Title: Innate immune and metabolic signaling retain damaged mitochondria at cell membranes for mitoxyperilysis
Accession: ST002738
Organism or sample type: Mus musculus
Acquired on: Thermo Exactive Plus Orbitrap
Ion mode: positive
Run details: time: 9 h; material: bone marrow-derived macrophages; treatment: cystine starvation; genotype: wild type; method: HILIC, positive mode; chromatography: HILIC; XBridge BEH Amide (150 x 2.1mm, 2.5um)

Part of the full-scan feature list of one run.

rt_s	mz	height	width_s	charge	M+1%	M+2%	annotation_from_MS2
635	152.0705	4.2e6	55	1	9	-
642	813.6813	4.3e6	14	1	53	12	SM 42:2;O2, C47H93N2O6P [M+H]+
645	627.5325	1.1e7	12	1	45	-
645	480.3439	7.6e6	9	1	23	-	C24H51NO6P+
645	731.6036	5.4e6	12	1	49	11	SM 36:1;O2, C41H83N2O6P [M+H]+
645	466.3282	5.4e6	9	1	28	-	C23H48NO6P [M+H]+
645	625.5168	3.4e6	9	1	47	-
649	703.5719	1.0e8	12	1	43	10
649	464.3125	7.9e6	9	1	22	-	C23H47NO6P+
652	242.2836	6.1e8	16	1	17	1	C16H36N+
652	519.5371	1.6e7	14	1	32	32
652	675.5405	4.1e6	9	1	39	-	SM 32:1;O2, C37H75N2O6P [M+H]+
654	524.3703	7.4e7	9	1	28	5	LPC 18:0, C26H54NO7P [M+H]+
654	438.2968	1.5e7	9	1	23	-	LPE O-16:1, C21H44NO6P [M+H]+
654	284.3303	8.1e6	19	1	20	-
656	491.5056	1.9e7	14	1	28	30
658	522.3547	2.8e7	11	1	30	-	LPC 18:1, C26H52NO7P [M+H]+
658	510.3545	4.7e6	9	1	29	-
661	214.2525	6.3e8	14	1	15	1
661	228.2680	9.8e7	16	1	16	1	C15H34N+
661	463.4743	2.7e7	12	1	28	30
661	790.5561	4.9e6	66	1	43	15
663	496.3389	9.9e7	9	1	27	4	LPC 16:0, C24H50NO7P [M+H]+
663	508.3753	1.0e7	9	1	24	-
663	518.3209	4.8e6	9	1	24	-	LPC 16:0, C24H50NO7P [M+Na]+
663	323.3177	3.4e6	16	1	17	30
665	482.3233	1.1e7	9	1	22	3
668	482.3596	1.6e7	7	1	27	-
668	494.3233	6.1e6	12	1	25	-
670	200.2371	6.5e7	14	1	14	1	C13H30N+
675	468.3076	6.5e6	10	1	21	-	LPC 14:0, C22H46NO7P [M+H]+
677	524.3705	1.8e7	10	1	30	5	LPC 18:0, C26H54NO7P [M+H]+
677	167.0926	1.7e7	24	1	7	-
679	522.3548	7.9e6	10	1	26	-
679	438.2969	5.6e6	10	1	21	-	LPE O-16:1, C21H44NO6P [M+H]+
684	496.3391	3.0e7	10	1	26	4	LPC 16:0, C24H50NO7P [M+H]+
684	361.2727	3.7e6	12	1	21	-	C23H37O3+
687	300.2888	1.9e7	12	1	20	2
687	282.2784	1.1e7	14	1	19	2
687	286.3097	5.2e6	12	1	17	-
689	252.1085	1.1e7	24	1	10	-	Deoxyadenosine, C10H13N5O3 [M+H]+
689	482.3596	4.2e6	10	1	24	-
689	482.3233	3.7e6	10	1	22	-
694	143.1178	3.5e6	75	1	9	-	C7H15N2O+
699	130.1590	1.7e7	12	1	9	-
701	192.1745	1.1e8	12	1	14	1
701	583.3228	6.8e6	10	1	30	-
703	272.1849	2.5e7	12	1	14	-	C14H26NO4+
708	138.0427	6.0e6	9	1	5	-
711	107.0702	1.7e7	407	-	-	-	C4H11O3+
713	182.1035	1.1e7	21	1	8	-
713	113.0344	9.6e6	21	1	5	2
715	137.0456	4.4e8	21	1	5	-
715	138.0427	6.3e6	12	1	5	-
718	248.2214	2.2e7	12	1	15	1	C13H30NO3+
722	404.1414	2.1e7	9	1	17	-
722	159.0276	1.4e7	9	1	7	-
722	89.0596	9.8e6	416	1	5	-
725	266.0879	7.5e6	23	-	-	-
727	163.1327	8.1e7	402	1	0	-
729	279.1695	5.8e6	45	1	18	-
729	285.2163	5.3e6	12	-	-	-
732	284.0980	7.4e6	23	1	13	-	C10H14N5O5+
734	160.1331	1.5e7	12	1	9	-
736	268.1032	1.5e9	23	1	11	1	C10H13N5O4 [M+H]+
736	136.0617	8.6e7	26	1	0	-
736	269.1012	2.3e7	23	1	8	5
736	290.0851	9.4e6	9	1	11	-
736	137.0649	5.3e6	23	-	-	-
736	170.1286	4.9e6	42	1	8	-	C8H16N3O+
736	263.0957	3.6e6	19	1	16	27
739	114.0661	5.8e7	21	1	5	-
748	138.1277	4.8e6	12	1	8	-
755	361.2727	3.7e6	10	1	22	-	C23H37O3+
758	146.1175	7.8e6	10	1	6	-	C7H16NO2+
758	153.0406	3.7e6	19	1	5	-
760	102.1276	3.7e6	124	-	-	-	C6H16N+
763	220.1176	2.9e7	29	1	10	1	pantothenic acid, C9H17NO5 [M+H]+
765	583.3228	5.0e6	10	1	30	-
767	171.1489	4.7e8	10	1	10	-	C9H19N2O+
767	154.1225	1.4e7	10	1	9	-	C9H16NO+
767	377.2666	7.0e6	10	1	19	32
767	265.1782	4.3e6	10	1	13	30
767	172.1462	3.4e6	10	1	10	-
772	198.0871	3.3e6	22	1	8	-	C8H12N3O3+
775	100.1120	8.0e6	10	1	7	-	C6H14N+
779	300.2770	2.6e7	12	2	39	-
779	599.5473	4.4e6	12	1	37	6
784	129.1021	4.4e6	14	1	5	-	C6H13N2O+
791	164.1361	7.4e6	400	-	-	-
794	158.1538	2.7e7	9	1	10	-
794	173.1646	1.3e7	9	1	9	-
794	112.0504	7.3e6	29	1	4	9
796	270.0906	8.0e6	33	1	8	-
796	291.0691	4.5e6	31	1	8	-
796	342.1761	3.7e6	31	1	14	-
798	118.1225	6.2e7	12	1	7	-
798	86.0963	3.5e6	12	-	-	-
801	246.1693	2.0e7	16	1	12	-
803	202.1799	5.9e7	9	1	12	-	4-Hydroxy-1-(2-hydroxyethyl)-2,2,6,6-tetramethylpiperidine, C11H23NO2 [M+H]+
803	199.1803	1.7e7	12	1	10	-
803	215.1750	4.5e6	12	1	11	-	C11H23N2O2+
806	245.1853	6.7e6	26	1	12	-
806	183.1490	6.0e6	12	1	12	-
806	138.1275	3.8e6	12	1	11	-
808	185.1647	8.3e7	9	1	11	-	C10H21N2O+
815	137.0456	7.7e8	33	1	5	-
815	269.0873	7.1e7	33	-	-	-
815	327.1401	1.9e7	33	1	13	-
815	138.0427	1.1e7	28	1	4	-
824	329.1486	1.2e7	14	1	20	2
824	243.1828	5.8e6	7	-	-	-
827	104.1068	6.5e8	14	1	0	-
827	105.1102	3.6e7	14	1	2	-
827	155.9741	3.8e6	40	1	3	-
832	143.1178	8.5e6	10	1	7	-	C7H15N2O+
832	152.0566	6.9e6	12	1	5	-	C5H6N5O+
832	340.0462	6.6e6	113	-	-	-
836	90.0913	2.1e7	10	1	4	-
836	338.0492	8.4e6	116	-	-	-
836	336.0522	4.5e6	113	-	-	-
841	295.1645	6.1e6	14	1	15	-	C15H23N2O4+
841	179.0404	3.5e6	123	-	-	-
844	137.0709	6.4e6	7	-	-	-
846	699.2427	5.0e6	12	1	31	8
848	76.0756	6.5e6	9	-	-	-
848	302.1953	4.0e6	9	-	-	-
848	177.0433	3.7e6	123	-	-	-
851	188.0704	1.9e8	14	1	12	1
851	205.0969	9.4e7	11	1	12	1	C11H13N2O2+
851	146.0599	8.4e6	14	1	8	-
851	159.0916	5.6e6	14	1	7	-
851	144.0807	4.8e6	16	1	9	-
851	132.0807	3.8e6	11	1	8	-
853	231.1698	1.4e7	9	1	13	-	C11H23N2O3+
853	180.1592	4.3e6	397	-	-	-
855	120.0806	6.1e8	14	1	8	-	C8H10N+
855	166.0860	6.0e8	14	1	10	-	C9H11NO2 [M+H]+
855	174.0582	1.4e7	27	1	7	4	C7H12NO2S+
855	131.0491	1.2e7	14	1	10	-	C9H7O+
855	149.0596	1.1e7	14	1	10	-
855	103.0541	1.1e7	11	1	10	-
855	118.0651	7.2e6	16	1	8	6
855	192.0687	5.1e6	27	1	9	5	C7H14NO3S+
855	257.9819	4.9e6	16	1	11	33
862	366.1384	1.8e7	16	1	14	2	C14H24NO10+
862	295.1644	3.8e6	14	1	16	-
864	223.9979	5.0e6	14	1	7	25
864	221.9975	4.4e6	14	1	6	32
864	248.0422	3.6e6	11	1	7	35
867	132.1018	5.3e8	14	1	7	-
867	86.0963	2.6e8	14	1	0	-	C5H12N+
867	218.1384	6.2e7	9	1	10	-
867	265.1112	5.4e7	9	1	11	4	C12H17N4OS+
867	122.0712	2.3e7	9	1	6	-	C6H8N3+
867	87.0997	1.5e7	14	1	2	-
867	144.0477	1.1e7	9	1	5	-
867	204.0865	7.5e6	11	1	7	-
867	138.0549	4.8e6	11	1	7	-	C7H8NO2+
867	263.0238	3.8e6	11	-	-	-
867	186.0760	3.5e6	11	1	9	-
869	112.0505	7.3e7	11	1	3	-
869	244.0923	2.8e7	20	1	10	1
869	146.1651	5.5e6	23	1	7	-
871	699.2430	3.6e6	14	1	28	8
873	358.9787	4.4e6	9	-	-	-
873	360.9758	3.6e6	9	-	-	-
878	112.8956	1.1e8	12	-	-	-
878	114.8930	5.3e7	12	-	-	-
878	201.0886	1.2e7	12	1	9	7
878	262.7575	1.0e7	12	-	-	-
878	336.6898	9.3e6	12	-	-	-
878	260.7602	8.1e6	12	-	-	-
878	338.6870	6.6e6	12	-	-	-
878	186.8281	6.2e6	12	-	-	-
878	116.8908	5.8e6	12	-	-	-
878	334.6925	5.7e6	12	-	-	-
878	264.7548	4.8e6	12	-	-	-
878	188.8253	4.7e6	12	-	-	-
888	132.1018	2.6e8	9	1	7	-	C6H14NO2+
888	86.0963	1.7e8	9	1	6	-	C5H12N+
888	204.0864	6.9e6	9	1	9	-	C8H14NO5+
888	138.0549	5.6e6	9	1	7	-	C7H8NO2+
888	338.0493	4.4e6	9	-	-	-
888	229.1542	3.9e6	12	1	10	-
888	186.0759	3.8e6	9	-	-	-	C8H12NO4+
888	62.0602	3.6e6	9	-	-	-
888	69.0699	3.5e6	9	-	-	-
888	223.9979	3.5e6	9	-	-	-
888	340.0463	3.4e6	9	-	-	-
890	152.0566	3.7e7	9	1	5	-	C5H6N5O+
890	218.1383	3.2e7	9	1	12	-
890	284.0982	1.9e7	9	1	11	-
892	131.1179	2.0e7	7	-	-	-
897	430.6956	2.2e7	23	-	-	-
897	432.6927	2.2e7	23	-	-	-
897	490.6515	1.3e7	23	-	-	-
897	488.6545	1.2e7	23	-	-	-
897	374.7340	1.0e7	23	-	-	-
897	428.6986	9.9e6	23	-	-	-
897	492.6486	8.6e6	23	-	-	-
897	370.7399	6.3e6	23	-	-	-
897	548.6105	5.8e6	20	-	-	-
899	146.1650	1.4e7	16	1	9	-	spermidine, C7H19N3 [M+H]+
902	129.1385	4.1e6	16	1	10	-
904	203.2228	7.4e6	16	1	10	-
908	314.7785	2.6e7	23	-	-	-
908	312.7814	1.6e7	23	-	-	-
908	372.7369	1.3e7	23	-	-	-
908	434.6897	1.1e7	23	-	-	-
908	606.5685	7.2e6	18	-	-	-
908	608.5656	6.2e6	18	-	-	-
908	782.4392	5.0e6	20	1	7	76
908	664.5264	4.8e6	18	-	-	-
908	666.5235	4.6e6	18	-	-	-
908	610.5614	3.4e6	18	-	-	-
911	80.9478	2.2e8	25	-	-	-
911	82.9448	7.9e7	25	-	-	-
911	196.8649	2.9e7	23	-	-	-
911	198.8619	2.8e7	23	-	-	-
911	256.8201	2.7e7	23	-	-	-
911	254.8231	2.1e7	23	-	-	-
911	316.7755	1.7e7	23	-	-	-
911	258.8171	1.3e7	23	-	-	-
911	138.9063	8.8e6	23	-	-	-
911	200.8590	8.8e6	23	-	-	-
911	140.9034	6.4e6	23	-	-	-
911	572.6542	5.6e6	11	-	-	-
911	318.7725	5.4e6	23	-	-	-
911	570.6571	4.9e6	11	-	-	-
911	630.6120	4.8e6	11	-	-	-
911	516.6932	4.2e6	11	-	-	-
911	376.7310	4.1e6	23	-	-	-
911	628.6150	3.7e6	14	-	-	-
911	632.6091	3.6e6	11	-	-	-
911	510.7020	3.5e6	11	-	-	-
911	688.5699	3.5e6	11	-	-	-
913	220.9092	6.8e7	9	1	2	63
913	396.7814	1.7e7	9	1	2	72
913	338.8229	1.6e7	9	1	2	46
913	278.8675	1.4e7	9	-	-	-
913	454.7402	1.3e7	9	-	-	-
913	336.8258	1.2e7	9	-	-	-
913	394.7844	1.2e7	9	-	-	-
913	456.7373	1.1e7	9	-	-	-
913	512.6991	8.7e6	11	-	-	-
913	514.6962	8.1e6	16	-	-	-
913	224.9033	7.6e6	9	-	-	-
913	452.7432	6.3e6	11	-	-	-
913	458.7344	4.6e6	9	-	-	-
913	574.6512	3.8e6	11	-	-	-
913	400.7756	3.4e6	9	-	-	-
915	244.9535	1.9e8	11	1	4	33
915	140.0681	6.6e7	9	1	6	-
915	302.9118	1.8e7	9	-	-	-
915	384.9147	1.8e7	9	-	-	-
915	444.8705	1.4e7	9	-	-	-
915	360.8703	1.3e7	7	-	-	-
915	362.8673	1.3e7	7	-	-	-
915	386.9118	1.2e7	9	-	-	-
915	304.9088	1.2e7	9	-	-	-
915	162.9508	1.1e7	9	-	-	-
915	230.9379	7.7e6	9	-	-	-
915	526.8739	6.6e6	9	-	-	-
915	524.8769	6.5e6	7	-	-	-
915	364.8643	4.4e6	7	-	-	-
915	164.9478	3.5e6	9	-	-	-
917	408.9592	3.9e7	13	1	8	35
917	326.9562	1.7e7	11	1	5	30
917	466.9180	9.6e6	7	-	-	-
917	254.9823	9.1e6	22	1	5	-
917	548.9216	8.0e6	9	-	-	-
917	630.9231	7.1e6	9	-	-	-
917	712.9256	6.6e6	7	-	-	-
917	468.9151	6.1e6	9	-	-	-
917	794.9282	6.1e6	7	-	-	-
917	194.0221	5.7e6	13	1	7	-
917	550.9186	5.1e6	7	-	-	-
917	632.9200	4.8e6	7	-	-	-
917	714.9225	4.0e6	7	-	-	-
917	358.0274	3.7e6	13	1	11	-
920	490.9626	3.8e7	13	1	11	31
920	572.9652	2.6e7	13	1	13	32
920	654.9678	2.3e7	16	-	-	-
920	736.9704	1.7e7	16	-	-	-
920	818.9730	1.2e7	18	-	-	-
920	656.9644	5.8e6	16	-	-	-
920	738.9669	4.0e6	16	-	-	-
920	820.9697	3.7e6	18	-	-	-
920	418.9880	3.6e6	22	1	10	-
922	789.9931	3.6e6	18	1	46	-
922	830.9951	3.5e6	16	1	48	9
924	871.9959	3.4e6	16	1	37	-
929	843.0161	4.1e7	20	1	21	-
929	226.1046	1.2e7	9	1	8	-
929	802.0156	6.4e6	18	1	18	-
929	308.1073	6.3e6	9	1	12	-
929	884.0183	5.0e6	16	2	54	-
929	720.0131	4.2e6	16	-	-	-
933	326.0554	4.2e7	13	1	10	1
933	572.0644	1.5e7	11	1	16	-
933	490.0618	1.3e7	11	1	15	3
933	408.0584	9.0e6	13	1	11	-
933	654.0670	7.6e6	11	1	26	-
933	736.0696	5.8e6	11	1	20	-
933	818.0723	3.9e6	11	1	25	-
935	162.0500	5.6e7	13	1	5	-
935	226.0447	1.2e7	13	1	11	-
935	244.0527	5.7e6	13	1	8	-
935	390.0503	4.7e6	18	-	-	-
937	391.0488	6.7e6	9	-	-	-
937	637.0572	5.7e6	9	1	17	-
937	473.0519	3.8e6	9	-	-	-
937	555.0548	3.7e6	9	-	-	-
937	309.0460	3.4e6	9	-	-	-
940	169.9857	2.1e8	9	1	2	5
940	333.9911	1.0e8	11	1	6	4
940	148.0038	5.8e7	9	-	-	-
940	580.0002	5.7e7	11	1	13	4
940	251.9884	4.8e7	9	1	5	5
940	497.9977	4.8e7	11	1	9	4
940	415.9942	4.3e7	11	1	9	5
940	662.0028	2.5e7	11	1	16	3
940	644.9932	2.2e7	9	1	14	8
940	398.9847	1.9e7	9	-	-	-
940	744.0054	1.8e7	11	1	17	3
940	316.9817	1.7e7	9	-	-	-
940	562.9906	1.6e7	9	-	-	-
940	480.9880	1.6e7	9	-	-	-
940	826.0081	1.2e7	11	1	20	5
940	726.9958	9.4e6	9	-	-	-
940	808.9983	7.5e6	9	-	-	-
940	709.9861	5.6e6	9	-	-	-
940	891.0011	4.2e6	9	-	-	-
944	205.0681	2.4e7	11	1	7	-
944	226.1046	2.2e7	11	1	10	-
944	204.1228	5.2e6	11	-	-	-
946	308.1072	8.7e6	9	1	11	-
946	167.0314	4.8e6	11	-	-	-
949	160.0344	1.2e7	11	1	5	-
949	324.0397	1.1e7	9	1	9	-
949	570.0486	3.7e6	11	1	18	-
951	185.1147	3.0e8	205	-	-	-
951	352.0039	1.0e7	56	-	-	-
951	435.0080	4.1e6	32	-	-	-
953	243.0947	4.7e6	11	1	9	-
958	186.9952	1.8e8	56	1	5	1
960	268.9978	5.6e8	56	1	7	1
960	515.0071	2.0e8	32	1	14	3
960	186.1180	2.8e7	202	-	-	-
960	802.5172	4.5e6	25	1	10	-
960	884.5197	4.2e6	25	1	18	-
962	433.0037	1.9e8	32	1	12	-
962	351.0006	1.2e8	56	-	-	-
962	597.0097	1.1e8	32	1	17	3
962	679.0110	8.4e7	29	1	18	4
962	761.0135	6.3e7	27	1	19	5
962	843.0160	5.4e7	27	1	21	5
962	802.0155	1.1e7	27	1	18	-
962	884.0181	8.8e6	25	1	16	-
962	720.0129	6.2e6	27	1	23	-
962	843.5178	4.3e6	25	1	15	-
969	857.0878	1.3e7	15	1	21	-
969	768.0492	4.2e6	9	-	-	-
971	529.0787	6.8e7	15	1	15	4
971	611.0801	6.4e7	15	1	18	3
971	693.0826	5.5e7	15	1	19	2
971	775.0852	2.4e7	15	1	22	3
971	782.1209	5.0e6	13	2	47	-
971	734.0845	4.3e6	9	-	-	-
971	823.1230	4.1e6	13	2	55	-
971	864.1234	3.7e6	11	1	31	-
973	365.0720	1.5e8	11	1	10	5
973	447.0752	1.1e8	13	1	12	4
973	707.1542	5.6e7	11	1	23	6
973	789.1568	3.7e7	11	1	25	7
973	871.1594	2.2e7	11	1	25	7
973	302.1137	8.1e6	11	1	8	-
973	700.1183	6.0e6	11	1	15	-
973	830.1587	5.2e6	11	2	55	-
973	618.1159	5.0e6	11	2	43	-
973	741.1203	4.9e6	13	2	54	-
973	837.1931	4.6e6	9	2	86	-
973	659.1177	4.5e6	11	2	48	-
973	707.6559	4.4e6	9	1	29	-
973	789.6585	3.8e6	11	1	24	-
973	625.6534	3.6e6	9	1	20	-
976	261.0873	1.9e9	11	1	9	4	C8H18N2O4S [M+Na]+
976	283.0691	5.4e8	11	1	9	5
976	499.1861	1.2e8	7	1	16	8
976	543.1503	9.9e7	11	1	14	7
976	239.1056	8.6e7	11	1	9	4	4-(2-Hydroxyethyl)-1-piperazineethanesulfonic acid, C8H18N2O4S [M+H]+
976	625.1517	7.1e7	11	1	18	7
976	521.1682	7.0e7	7	1	15	9
976	803.2284	3.8e7	7	1	27	12
976	885.2310	2.3e7	9	1	35	11
976	781.2463	2.1e7	7	-	-	-
976	262.0849	1.1e7	11	-	-	-
976	666.1536	1.1e7	9	2	46	-
976	262.0873	8.9e6	11	-	-	-
